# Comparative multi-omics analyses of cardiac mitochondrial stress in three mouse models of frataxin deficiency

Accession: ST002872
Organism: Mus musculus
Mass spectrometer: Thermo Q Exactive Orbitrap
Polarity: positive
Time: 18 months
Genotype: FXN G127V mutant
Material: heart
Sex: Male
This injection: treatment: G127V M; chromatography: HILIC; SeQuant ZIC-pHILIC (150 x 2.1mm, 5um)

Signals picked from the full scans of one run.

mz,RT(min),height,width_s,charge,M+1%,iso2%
333.169,10.98,7.4e4,17,-,-,-
193.144,10.98,5.8e4,46,-,-,-
215.139,10.98,4.5e4,11,-,-,-
153.139,10.98,4.3e4,24,-,-,-
359.156,10.98,4.0e4,7,-,-,-
164.092,11.00,1.6e5,13,-,-,-
250.093,11.00,1.4e5,13,-,-,-
88.039,11.00,1.3e5,15,-,-,-
392.034,11.00,8.9e4,5,-,-,-
213.051,11.00,7.1e4,10,-,-,-
199.039,11.00,6.5e4,22,-,-,-
97.026,11.00,6.3e4,16,-,-,-
214.059,11.00,6.1e4,5,-,-,-
495.067,11.00,4.6e4,5,-,-,-
420.332,11.00,3.6e4,18,-,-,-
179.082,11.00,3.4e4,15,-,-,-
711.070,11.00,3.1e4,10,-,-,-
688.115,11.02,1.3e5,15,-,-,-
563.127,11.02,1.3e5,7,-,-,-
541.148,11.02,1.0e5,13,-,-,-
262.142,11.02,6.9e4,10,-,-,-
469.071,11.02,6.8e4,13,-,-,-
362.102,11.02,6.3e4,10,-,-,-
491.060,11.02,6.0e4,5,-,-,-
475.083,11.02,5.9e4,6,-,-,-
119.061,11.02,5.8e4,18,-,-,-
574.177,11.02,4.2e4,7,-,-,-
222.113,11.02,2.9e4,12,-,-,-
351.199,11.04,1.9e5,9,-,-,-
141.066,11.04,1.3e5,40,-,-,-
333.570,11.04,1.0e5,6,-,-,-
114.071,11.04,1.0e5,15,-,-,-
133.097,11.04,9.9e4,17,-,-,-
158.093,11.04,9.6e4,10,-,-,-
130.098,11.04,8.2e4,10,-,-,-
283.042,11.04,7.7e4,11,-,-,-
387.191,11.04,7.0e4,10,-,-,-
84.057,11.04,3.9e4,54,-,-,-
545.149,11.04,3.4e4,10,-,-,-
170.096,11.04,2.8e4,13,-,-,-
717.116,11.06,2.6e5,16,1,24,-
97.028,11.06,1.3e5,5,-,-,-
70.065,11.06,8.4e4,10,-,-,-
114.063,11.06,8.3e4,7,-,-,-
759.222,11.06,4.5e4,12,-,-,-
154.061,11.06,3.9e4,18,-,-,-
74.125,11.06,3.7e4,11,-,-,-
191.082,11.06,3.6e4,17,-,-,-
114.055,11.08,1.8e5,15,-,-,-
220.082,11.08,8.3e4,16,-,-,-
204.087,11.08,7.8e4,21,-,-,-
252.108,11.08,7.5e4,12,-,-,-
136.057,11.08,6.1e4,17,-,-,-
143.118,11.08,5.5e4,26,-,-,-
119.035,11.08,4.6e4,7,-,-,-
487.065,11.08,4.5e4,10,-,-,-
150.092,11.08,3.6e4,12,-,-,-
115.087,11.10,2.6e5,22,-,-,-
74.013,11.10,1.8e5,13,-,-,-
160.073,11.10,9.5e4,11,-,-,-
161.081,11.10,7.1e4,10,-,-,-
468.071,11.10,5.9e4,10,-,-,-
649.106,11.10,4.2e4,7,-,-,-
523.166,11.12,1.6e5,13,-,-,-
137.059,11.12,1.0e5,26,-,-,-
238.092,11.12,7.4e4,12,-,-,-
142.123,11.12,7.3e4,24,-,-,-
74.012,11.12,6.7e4,13,-,-,-
411.066,11.12,5.8e4,11,-,-,-
97.028,11.14,2.1e5,10,-,-,-
176.112,11.14,1.7e5,12,-,-,-
77.236,11.14,1.4e5,12,-,-,-
427.044,11.14,8.4e4,15,-,-,-
251.185,11.14,7.9e4,32,-,-,-
176.114,11.14,7.0e4,13,-,-,-
142.050,11.14,5.9e4,29,-,-,-
77.234,11.14,5.0e4,11,-,-,-
163.087,11.14,4.6e4,11,-,-,-
146.118,11.14,4.3e4,12,-,-,-
77.347,11.14,3.6e4,7,-,-,-
251.070,11.16,2.3e5,13,-,-,-
87.016,11.16,1.6e5,16,-,-,-
184.086,11.16,1.5e5,12,-,-,-
184.090,11.16,9.7e4,11,-,-,-
430.061,11.16,6.2e4,15,-,-,-
160.062,11.16,5.8e4,5,-,-,-
100.039,11.16,5.1e4,6,-,-,-
205.082,11.16,3.9e4,10,-,-,-
185.071,11.18,3.3e5,12,-,-,-
125.000,11.18,2.6e5,13,-,-,-
166.026,11.18,2.2e5,12,-,-,-
635.138,11.18,2.2e5,11,1,22,-
359.168,11.18,8.7e4,11,-,-,-
164.074,11.18,8.5e4,16,-,-,-
348.112,11.18,6.7e4,15,-,-,-
591.103,11.18,6.4e4,7,-,-,-
386.026,11.18,5.7e4,16,-,-,-
305.102,11.18,5.6e4,9,-,-,-
89.115,11.18,4.8e4,37,-,-,-
177.088,11.18,4.7e4,11,-,-,-
124.052,11.18,2.7e4,15,-,-,-
91.058,11.18,2.3e4,11,-,-,-
878.200,11.20,1.4e5,10,1,39,-
457.169,11.20,8.3e4,18,-,-,-
982.200,11.20,5.6e4,8,-,-,-
329.005,11.20,5.2e4,45,-,-,-
849.198,11.20,4.4e4,10,-,-,-
107.070,11.20,3.9e4,12,-,-,-
86.096,11.22,1.4e5,418,-,-,-
140.011,11.22,1.3e5,11,-,-,-
98.984,11.22,1.2e5,12,-,-,-
471.141,11.22,6.7e4,11,-,-,-
76.020,11.22,5.4e4,12,-,-,-
180.066,11.22,4.2e4,21,-,-,-
232.170,11.22,2.2e4,10,-,-,-
148.080,11.24,2.8e5,21,-,-,-
184.060,11.24,1.4e5,13,-,-,-
395.162,11.24,1.2e5,13,-,-,-
184.089,11.24,9.3e4,10,-,-,-
483.187,11.24,6.4e4,7,-,-,-
264.047,11.24,6.1e4,16,-,-,-
290.071,11.24,5.9e4,11,-,-,-
482.198,11.24,4.1e4,7,-,-,-
290.080,11.26,8.5e4,21,-,-,-
287.037,11.26,4.8e4,10,-,-,-
155.118,11.26,4.6e4,10,-,-,-
973.216,11.26,4.4e4,10,-,-,-
263.050,11.26,4.3e4,15,-,-,-
252.054,11.26,4.1e4,9,-,-,-
184.007,11.26,3.8e4,12,-,-,-
72.793,11.26,2.4e4,6,-,-,-
428.179,11.28,2.4e5,10,1,16,-
360.150,11.28,1.5e5,37,-,-,-
595.159,11.28,1.1e5,11,-,-,-
553.119,11.28,8.0e4,12,-,-,-
366.144,11.28,7.0e4,10,-,-,-
838.220,11.28,5.0e4,10,-,-,-
427.106,11.28,2.7e4,6,-,-,-
222.029,11.28,2.7e4,7,-,-,-
245.107,11.28,2.6e4,7,-,-,-
218.114,11.30,1.3e5,16,-,-,-
77.021,11.30,1.1e5,16,-,-,-
387.064,11.30,8.1e4,10,-,-,-
156.042,11.30,7.6e4,15,-,-,-
358.074,11.30,5.9e4,11,-,-,-
154.061,11.30,5.3e4,6,-,-,-
186.113,11.30,4.6e4,13,-,-,-
199.108,11.30,4.0e4,408,-,-,-
126.091,11.30,3.5e4,24,-,-,-
144.138,11.30,3.2e4,9,-,-,-
323.069,11.30,3.1e4,10,-,-,-
140.046,11.30,3.1e4,16,-,-,-
233.059,11.32,2.8e5,15,-,-,-
162.022,11.32,1.1e5,9,-,-,-
291.065,11.32,1.1e5,15,-,-,-
283.042,11.32,8.0e4,13,-,-,-
327.111,11.32,3.9e4,10,-,-,-
156.066,11.32,3.4e4,20,-,-,-
308.115,11.34,1.2e5,12,-,-,-
76.021,11.34,9.4e4,12,-,-,-
962.238,11.34,6.1e4,10,-,-,-
346.038,11.34,5.4e4,7,-,-,-
693.101,11.34,5.3e4,17,-,-,-
456.201,11.34,5.0e4,9,-,-,-
984.216,11.34,4.9e4,6,-,-,-
178.123,11.34,4.4e4,12,-,-,-
174.113,11.34,3.0e4,11,-,-,-
513.140,11.37,1.9e5,13,-,-,-
336.141,11.37,5.7e4,9,-,-,-
323.102,11.37,4.3e4,26,-,-,-
633.192,11.37,4.2e4,5,-,-,-
177.033,11.37,2.6e4,12,-,-,-
326.108,11.39,2.8e5,13,-,-,-
519.179,11.39,2.3e5,15,1,22,-
290.087,11.39,1.4e5,13,-,-,-
653.122,11.39,1.0e5,11,-,-,-
110.071,11.39,8.4e4,44,-,-,-
232.129,11.39,8.1e4,11,-,-,-
306.076,11.39,8.0e4,22,-,-,-
357.123,11.39,7.4e4,15,-,-,-
76.076,11.39,7.3e4,50,-,-,-
149.024,11.39,5.3e4,55,-,-,-
333.169,11.39,5.3e4,15,-,-,-
340.081,11.39,4.5e4,13,-,-,-
185.022,11.39,3.4e4,22,-,-,-
87.055,11.39,3.1e4,11,-,-,-
677.137,11.41,2.2e5,16,1,34,-
175.083,11.41,4.8e4,7,-,-,-
142.032,11.41,4.7e4,15,-,-,-
259.191,11.41,4.4e4,23,-,-,-
154.086,11.41,4.2e4,14,-,-,-
342.140,11.41,4.1e4,35,-,-,-
252.108,11.41,4.0e4,9,-,-,-
154.005,11.41,3.7e4,39,-,-,-
151.050,11.41,3.6e4,5,-,-,-
493.092,11.43,2.4e5,10,-,-,-
172.072,11.43,2.3e5,15,-,-,-
227.061,11.43,1.0e5,80,-,-,-
230.051,11.43,8.4e4,16,-,-,-
164.071,11.43,7.6e4,374,-,-,-
186.185,11.43,6.5e4,22,-,-,-
699.118,11.43,6.2e4,7,-,-,-
162.055,11.43,5.9e4,374,-,-,-
113.035,11.43,5.1e4,15,-,-,-
435.161,11.43,4.6e4,17,-,-,-
515.074,11.43,4.4e4,11,-,-,-
128.082,11.43,4.3e4,12,-,-,-
150.091,11.43,3.6e4,7,-,-,-
352.055,11.45,2.5e5,12,-,-,-
365.106,11.45,1.5e5,10,-,-,-
477.114,11.45,1.5e5,9,1,33,-
268.060,11.45,1.2e5,17,-,-,-
158.165,11.45,1.0e5,47,-,-,-
473.162,11.45,9.0e4,9,-,-,-
249.108,11.45,8.1e4,11,-,-,-
659.140,11.45,7.4e4,10,-,-,-
219.109,11.45,7.3e4,12,-,-,-
541.161,11.45,6.4e4,9,-,-,-
175.071,11.45,5.0e4,6,-,-,-
262.151,11.45,4.8e4,12,-,-,-
345.140,11.45,4.6e4,10,-,-,-
191.082,11.45,4.4e4,372,-,-,-
148.047,11.47,1.9e5,7,-,-,-
189.087,11.47,1.8e5,12,-,-,-
270.101,11.47,1.8e5,13,-,-,-
233.150,11.47,1.7e5,13,-,-,-
425.044,11.47,1.6e5,23,-,-,-
139.123,11.47,1.1e5,411,-,-,-
471.182,11.47,7.2e4,7,-,-,-
276.119,11.47,5.8e4,8,-,-,-
164.067,11.47,5.2e4,13,-,-,-
668.137,11.47,5.1e4,11,-,-,-
759.223,11.47,4.9e4,88,-,-,-
124.087,11.49,3.3e5,383,-,-,-
466.125,11.49,1.5e5,12,-,-,-
227.034,11.49,1.3e5,16,-,-,-
335.064,11.49,1.2e5,13,-,-,-
126.066,11.49,1.1e5,411,-,-,-
248.170,11.49,9.1e4,66,-,-,-
319.120,11.49,8.6e4,23,-,-,-
140.082,11.49,7.7e4,376,-,-,-
131.118,11.49,7.3e4,24,-,-,-
220.025,11.49,6.2e4,10,-,-,-
85.028,11.49,6.1e4,7,-,-,-
136.112,11.49,6.0e4,15,-,-,-
152.038,11.49,5.7e4,7,-,-,-
117.102,11.49,5.7e4,375,-,-,-
163.087,11.49,5.2e4,25,-,-,-
172.170,11.49,4.9e4,22,-,-,-
165.102,11.49,4.8e4,15,-,-,-
533.071,11.49,4.8e4,11,-,-,-
373.322,11.49,4.4e4,98,-,-,-
163.075,11.49,3.1e4,27,-,-,-
617.142,11.49,3.1e4,12,-,-,-
203.223,11.49,2.4e4,12,-,-,-
271.077,11.49,2.3e4,11,-,-,-
131.034,11.51,2.3e5,13,-,-,-
198.043,11.51,1.8e5,13,-,-,-
502.096,11.51,1.2e5,10,-,-,-
464.136,11.51,9.5e4,12,-,-,-
130.043,11.51,8.9e4,7,-,-,-
595.159,11.51,8.7e4,10,-,-,-
171.138,11.51,8.4e4,22,-,-,-
345.096,11.51,6.5e4,10,-,-,-
167.093,11.51,6.3e4,10,-,-,-
252.083,11.51,6.1e4,17,-,-,-
190.050,11.51,6.1e4,32,-,-,-
539.088,11.51,5.7e4,11,-,-,-
304.100,11.51,5.2e4,10,-,-,-
213.094,11.51,3.6e4,18,-,-,-
232.040,11.51,2.6e4,9,-,-,-
339.065,11.53,2.0e5,13,-,-,-
332.095,11.53,1.2e5,7,-,-,-
310.114,11.53,1.1e5,10,-,-,-
215.223,11.53,1.1e5,22,-,-,-
208.064,11.53,7.7e4,11,-,-,-
169.080,11.53,7.5e4,329,-,-,-
282.118,11.53,7.4e4,15,-,-,-
637.232,11.53,6.5e4,21,-,-,-
160.097,11.53,5.4e4,363,-,-,-
206.114,11.53,5.2e4,11,-,-,-
148.498,11.53,4.9e4,12,-,-,-
144.139,11.53,4.1e4,10,-,-,-
130.045,11.55,1.6e5,15,-,-,-
172.061,11.55,1.4e5,16,-,-,-
317.095,11.55,1.3e5,13,-,-,-
206.048,11.55,1.3e5,13,-,-,-
339.077,11.55,1.0e5,12,-,-,-
361.059,11.55,1.0e5,12,-,-,-
635.137,11.55,5.7e4,6,-,-,-
319.072,11.55,4.5e4,13,-,-,-
178.050,11.55,4.5e4,20,-,-,-
274.069,11.57,1.4e5,14,-,-,-
392.034,11.57,1.3e5,15,-,-,-
130.054,11.57,1.3e5,15,-,-,-
355.042,11.57,1.2e5,15,-,-,-
688.114,11.57,1.2e5,12,-,-,-
359.148,11.57,1.1e5,17,-,-,-
180.045,11.57,9.2e4,26,-,-,-
488.107,11.57,8.7e4,11,-,-,-
613.179,11.57,8.7e4,10,-,-,-
274.103,11.57,8.6e4,12,-,-,-
166.052,11.57,8.1e4,17,-,-,-
175.119,11.57,7.1e4,35,-,-,-
195.088,11.57,5.8e4,34,-,-,-
210.113,11.57,5.5e4,65,-,-,-
594.400,11.57,5.2e4,11,-,-,-
165.066,11.57,5.2e4,376,-,-,-
157.074,11.57,5.0e4,24,-,-,-
118.065,11.57,4.8e4,101,-,-,-
287.055,11.57,4.8e4,10,-,-,-
176.071,11.57,4.4e4,28,-,-,-
204.045,11.57,2.3e4,10,-,-,-
332.039,11.59,1.3e5,12,-,-,-
106.050,11.59,1.0e5,35,-,-,-
186.034,11.59,9.6e4,93,-,-,-
529.174,11.59,7.6e4,13,-,-,-
180.087,11.59,6.8e4,11,-,-,-
168.032,11.59,6.6e4,11,-,-,-
296.051,11.59,6.2e4,9,-,-,-
233.051,11.59,5.3e4,11,-,-,-
226.038,11.59,5.3e4,15,-,-,-
227.223,11.59,4.6e4,67,-,-,-
141.102,11.59,3.7e4,61,-,-,-
207.124,11.59,3.6e4,37,-,-,-
345.084,11.59,3.4e4,13,-,-,-
139.018,11.61,8.3e4,39,-,-,-
652.229,11.61,5.0e4,10,-,-,-
306.130,11.61,4.4e4,15,-,-,-
159.100,11.61,4.1e4,50,-,-,-
252.054,11.61,3.2e4,9,-,-,-
162.066,11.61,3.0e4,21,-,-,-
261.156,11.63,2.3e5,15,1,15,-
288.119,11.63,6.6e4,16,-,-,-
100.039,11.63,6.5e4,359,-,-,-
114.062,11.63,5.4e4,60,-,-,-
436.143,11.63,5.2e4,12,-,-,-
75.055,11.63,3.3e4,359,-,-,-
158.118,11.63,3.2e4,356,-,-,-
832.240,11.63,3.0e4,11,-,-,-
790.105,11.65,1.2e5,16,1,34,-
466.098,11.65,9.8e4,6,-,-,-
294.088,11.65,7.8e4,16,-,-,-
347.044,11.65,6.6e4,5,-,-,-
187.108,11.65,4.8e4,375,-,-,-
201.124,11.65,4.8e4,382,-,-,-
181.097,11.65,4.5e4,376,-,-,-
225.196,11.65,4.4e4,267,-,-,-
812.084,11.65,4.1e4,12,-,-,-
760.220,11.65,3.8e4,12,-,-,-
348.048,11.65,3.5e4,6,-,-,-
309.058,11.65,3.3e4,7,-,-,-
836.177,11.65,3.3e4,7,-,-,-
185.021,11.65,3.2e4,60,-,-,-
91.058,11.65,2.4e4,27,-,-,-
254.069,11.67,2.3e5,14,-,-,-
319.045,11.67,2.2e5,9,-,-,-
347.229,11.67,1.6e5,15,-,-,-
303.068,11.67,1.5e5,8,-,-,-
285.119,11.67,1.3e5,16,-,-,-
325.049,11.67,8.7e4,6,-,-,-
276.051,11.67,6.2e4,12,-,-,-
341.027,11.67,5.7e4,6,-,-,-
124.024,11.67,3.6e4,61,-,-,-
198.168,11.67,3.4e4,361,-,-,-
245.061,11.67,3.2e4,11,-,-,-
222.113,11.67,2.9e4,25,-,-,-
274.213,11.67,2.7e4,10,-,-,-
167.118,11.67,2.6e4,33,-,-,-
442.186,11.69,8.4e4,11,-,-,-
452.083,11.69,7.6e4,6,-,-,-
281.098,11.69,6.4e4,8,-,-,-
246.120,11.69,6.0e4,16,-,-,-
436.105,11.69,4.0e4,6,-,-,-
560.162,11.69,3.4e4,41,-,-,-
236.073,11.69,2.6e4,13,-,-,-
154.098,11.69,2.2e4,11,-,-,-
271.104,11.71,1.4e5,19,-,-,-
134.039,11.71,8.4e4,6,-,-,-
663.143,11.71,4.6e4,15,-,-,-
421.112,11.71,4.5e4,6,-,-,-
150.058,11.71,3.1e4,28,-,-,-
365.113,11.71,3.1e4,8,-,-,-
155.118,11.71,3.1e4,355,-,-,-
420.332,11.71,3.0e4,166,-,-,-
479.076,11.71,2.7e4,11,-,-,-
157.061,11.73,3.4e5,13,1,8,-
175.071,11.73,1.4e5,13,-,-,-
254.045,11.73,1.1e5,17,-,-,-
216.036,11.73,6.0e4,15,-,-,-
115.050,11.73,5.7e4,48,-,-,-
135.042,11.73,5.3e4,10,-,-,-
142.050,11.73,4.4e4,359,-,-,-
213.018,11.73,3.8e4,13,-,-,-
257.062,11.73,3.8e4,13,-,-,-
219.035,11.73,3.2e4,13,-,-,-
140.046,11.73,3.1e4,361,-,-,-
125.090,11.73,3.0e4,24,-,-,-
212.106,11.73,2.8e4,8,-,-,-
126.091,11.73,2.7e4,31,-,-,-
